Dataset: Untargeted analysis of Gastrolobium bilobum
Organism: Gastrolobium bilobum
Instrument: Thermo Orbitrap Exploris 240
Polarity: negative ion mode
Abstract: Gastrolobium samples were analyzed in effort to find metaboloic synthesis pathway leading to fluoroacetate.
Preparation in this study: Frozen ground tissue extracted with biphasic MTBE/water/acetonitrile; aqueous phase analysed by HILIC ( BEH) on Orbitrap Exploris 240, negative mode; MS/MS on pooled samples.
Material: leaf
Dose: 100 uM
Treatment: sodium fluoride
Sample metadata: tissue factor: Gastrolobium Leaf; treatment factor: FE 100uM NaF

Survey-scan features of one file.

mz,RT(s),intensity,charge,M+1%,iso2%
217.1194,117,1.0e5,-,-,-
75.0087,117,2.2e5,-,-,-
323.0596,117,1.6e5,-,-,-
245.0434,117,5.7e4,-,-,-
129.9364,118,1.5e5,-,-,-
215.0328,118,1.1e5,-,-,-
157.8719,118,6.4e4,-,-,-
224.8035,118,5.7e4,-,-,-
100.9336,118,4.0e5,-,-,-
173.9262,118,3.0e5,-,-,-
80.9748,118,2.0e5,-,-,-
98.9068,118,1.2e5,-,-,-
329.1090,118,5.7e5,1,16,-
397.0965,118,1.9e5,-,-,-
283.1034,118,9.6e4,-,-,-
411.1120,118,1.9e5,-,-,-
346.0989,118,7.1e4,-,-,-
308.0987,118,6.6e4,-,-,-
319.0804,118,5.7e4,-,-,-
394.8908,118,2.7e5,1,11,-
116.9286,118,1.2e5,-,-,-
360.1147,118,8.3e4,-,-,-
374.9066,118,5.6e4,-,-,-
136.8631,118,3.7e5,-,-,-
155.8742,118,9.8e4,-,-,-
462.8784,118,7.8e4,-,-,-
333.0960,118,7.7e4,-,-,-
194.9058,118,5.7e4,-,-,-
173.0064,118,7.1e4,-,-,-
227.0605,118,5.2e4,-,-,-
278.0994,119,1.6e5,-,-,-
279.1028,119,8.5e4,-,-,-
210.9836,119,6.1e4,-,-,-
227.0538,119,5.8e4,-,-,-
280.1061,119,5.6e4,-,-,-
281.1095,119,5.5e4,-,-,-
455.1020,119,5.2e4,-,-,-
387.1145,119,2.9e5,-,-,-
211.0823,119,2.4e5,-,-,-
200.0931,119,5.9e4,-,-,-
